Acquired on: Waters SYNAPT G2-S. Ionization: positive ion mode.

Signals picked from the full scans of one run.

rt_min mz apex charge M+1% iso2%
12.62 312.229 6.0e2 - - -
12.62 364.174 4.7e2 - - -
12.62 300.165 4.4e2 - - -
12.63 219.007 7.5e2 - - -
12.63 299.713 6.5e2 - - -
12.63 320.225 4.1e2 - - -
12.63 269.190 3.8e2 - - -
12.63 272.224 6.7e2 - - -
12.63 213.087 5.6e2 - - -
12.63 214.149 5.4e2 - - -
12.63 415.689 4.9e2 - - -
12.63 493.394 3.9e2 - - -
12.64 357.955 7.6e2 - - -
12.64 344.272 7.4e2 - - -
12.64 389.206 6.8e2 - - -
12.64 237.058 5.5e2 - - -
12.64 372.636 5.3e2 - - -
12.64 386.985 4.4e2 - - -
12.64 216.211 4.3e2 - - -
12.64 161.058 4.3e2 - - -
12.64 471.328 3.8e2 - - -
12.67 187.629 4.0e2 - - -
12.67 202.082 7.2e2 - - -
12.67 493.906 7.1e2 - - -
12.67 450.351 6.2e2 - - -
12.67 282.144 4.4e2 - - -
12.68 330.279 6.0e2 - - -
12.68 377.205 5.0e2 - - -
12.68 179.115 4.2e2 - - -
12.68 321.233 7.4e2 - - -
12.68 407.813 4.9e2 - - -
12.68 252.199 4.0e2 - - -
12.68 428.830 6.0e2 - - -
12.68 300.572 5.2e2 - - -
12.68 319.317 4.0e2 - - -
12.69 386.996 5.7e2 - - -
12.69 308.151 5.1e2 - - -
12.69 366.300 4.8e2 - - -
12.69 333.322 4.6e2 - - -
12.73 401.340 6.8e2 - - -
12.73 407.316 6.2e2 - - -
12.73 412.096 6.1e2 - - -
12.73 239.013 4.1e2 - - -
12.75 246.243 3.8e2 - - -
12.77 415.683 5.5e2 - - -
12.77 407.215 4.2e2 - - -
12.80 429.691 5.3e2 - - -
12.80 356.273 6.6e2 - - -
12.80 453.305 4.9e2 - - -
12.80 317.075 4.3e2 - - -
12.84 323.933 4.3e2 - - -
12.85 272.223 5.3e2 - - -
12.85 383.219 4.8e2 - - -
12.85 302.291 4.3e2 - - -
12.85 312.229 6.1e2 - - -
12.85 386.292 4.3e2 - - -
12.86 213.090 7.7e2 - - -
12.86 342.756 7.5e2 - - -
12.86 401.678 4.8e2 - - -
12.86 415.349 4.2e2 - - -
12.88 321.236 7.6e2 - - -
12.88 342.207 7.3e2 - - -
12.88 309.085 4.0e2 - - -
12.88 230.175 3.8e2 - - -
12.88 429.103 7.9e2 - - -
12.88 410.264 5.2e2 - - -
12.88 325.179 4.8e2 - - -
12.88 354.214 4.6e2 - - -
12.89 387.311 7.0e2 - - -
12.89 79.054 6.0e2 - - -
12.89 279.708 4.0e2 - - -
12.90 314.920 7.7e2 - - -
12.90 330.275 5.1e2 - - -
12.90 301.245 4.0e2 - - -
12.94 290.709 6.5e2 - - -
12.94 124.022 3.9e2 - - -
12.98 315.930 6.0e2 - - -
12.98 178.054 4.5e2 - - -
12.98 430.029 3.9e2 - - -
12.98 272.222 6.9e2 - - -
12.98 187.627 5.8e2 - - -
12.98 179.115 3.8e2 - - -
13.00 299.169 7.0e2 - - -
13.00 329.265 6.2e2 - - -
13.00 334.755 5.3e2 - - -
13.00 372.639 4.6e2 - - -
13.02 295.120 5.1e2 - - -
13.02 355.269 3.9e2 - - -
13.03 118.000 4.1e2 - - -
13.05 233.237 7.0e2 - - -
13.05 132.014 5.6e2 - - -
13.05 430.034 3.9e2 - - -
13.05 472.387 7.5e2 1 41 -
13.05 314.918 4.6e2 - - -
13.05 430.353 4.4e2 - - -
13.05 398.308 4.2e2 - - -
13.06 257.876 7.4e2 - - -
13.06 513.372 4.2e2 - - -
13.07 279.709 5.5e2 - - -
13.07 323.165 4.3e2 - - -
13.09 408.332 6.8e2 - - -
13.09 256.115 3.9e2 - - -
13.10 232.044 6.2e2 - - -
13.10 372.304 5.9e2 - - -
13.10 171.156 4.3e2 - - -
13.10 471.871 3.9e2 - - -
13.10 387.328 6.8e2 - - -
13.10 364.174 5.1e2 - - -
13.10 325.185 5.1e2 - - -
13.10 269.188 4.6e2 - - -
13.10 272.557 3.8e2 - - -
13.10 342.210 7.0e2 - - -
13.10 194.971 6.6e2 - - -
13.10 347.167 5.6e2 - - -
13.10 334.166 5.0e2 - - -
13.11 372.980 6.3e2 - - -
13.11 410.266 4.6e2 - - -
13.13 330.278 5.3e2 - - -
13.13 202.083 5.1e2 - - -
13.13 251.064 4.8e2 - - -
13.13 384.784 4.4e2 - - -
13.14 93.000 4.9e2 - - -
13.14 315.931 4.1e2 - - -
13.19 372.983 6.7e2 - - -
13.19 450.352 6.5e2 - - -
13.19 341.744 4.2e2 - - -
13.19 342.757 8.0e2 - - -
13.19 291.717 7.9e2 - - -
13.19 386.988 6.2e2 - - -
13.19 282.144 6.1e2 - - -
13.19 376.789 4.2e2 - - -
13.19 415.688 3.9e2 - - -
13.22 187.629 5.9e2 - - -
13.22 472.887 5.4e2 - - -
13.22 117.999 4.7e2 - - -
13.22 385.249 4.0e2 - - -
13.23 401.336 5.3e2 - - -
13.23 217.660 4.6e2 - - -
13.23 301.227 4.6e2 - - -
13.26 299.172 4.5e2 - - -
13.26 356.277 4.2e2 - - -
13.27 344.286 6.4e2 - - -
13.27 429.690 4.2e2 - - -
13.27 375.731 4.1e2 - - -
13.27 248.675 4.0e2 - - -
13.28 286.904 5.3e2 - - -
13.28 493.904 4.9e2 - - -
13.28 230.177 3.9e2 - - -
13.30 196.140 5.6e2 - - -
13.31 337.087 7.5e2 - - -
13.31 255.026 4.4e2 - - -
13.31 395.047 3.8e2 - - -
13.32 428.289 5.0e2 - - -
13.32 263.050 4.7e2 - - -
13.32 209.148 4.7e2 - - -
13.32 214.998 4.2e2 - - -
13.32 280.110 4.0e2 - - -
13.32 344.624 3.8e2 - - -
13.32 301.231 5.5e2 - - -
13.32 426.254 4.8e2 - - -
13.32 239.013 4.1e2 - - -
13.32 399.314 3.8e2 - - -
13.32 321.228 3.8e2 - - -
13.32 237.058 5.6e2 - - -
13.32 389.205 5.2e2 - - -
13.32 251.065 4.8e2 - - -
13.33 333.748 4.7e2 - - -
13.33 298.137 4.3e2 - - -
13.33 256.956 4.0e2 - - -
13.33 373.316 3.9e2 - - -
13.38 387.329 7.3e2 - - -
13.38 415.682 5.2e2 - - -
13.38 453.300 5.1e2 - - -
13.38 358.972 4.3e2 - - -
13.38 385.248 4.2e2 - - -
13.38 272.223 6.5e2 - - -
13.38 472.380 5.5e2 - - -
13.38 450.351 4.6e2 - - -
13.38 308.153 4.3e2 - - -
13.38 330.278 3.9e2 - - -
13.38 301.250 8.0e2 - - -
13.38 312.228 5.6e2 - - -
13.38 406.228 4.6e2 - - -
13.38 251.069 4.3e2 - - -
13.38 388.129 3.8e2 - - -
13.39 342.208 7.6e2 - - -
13.39 290.708 4.7e2 - - -
13.39 251.027 4.1e2 - - -
13.41 493.907 6.5e2 - - -
13.41 132.014 5.6e2 - - -
13.45 355.269 4.4e2 - - -
13.45 257.876 4.3e2 - - -
13.48 406.137 4.4e2 - - -
13.49 430.029 5.4e2 - - -
13.53 295.123 5.1e2 - - -
13.53 416.022 4.5e2 - - -
13.53 424.239 4.3e2 - - -
13.53 377.204 4.3e2 - - -
13.53 286.904 4.0e2 - - -
13.53 406.140 4.0e2 - - -
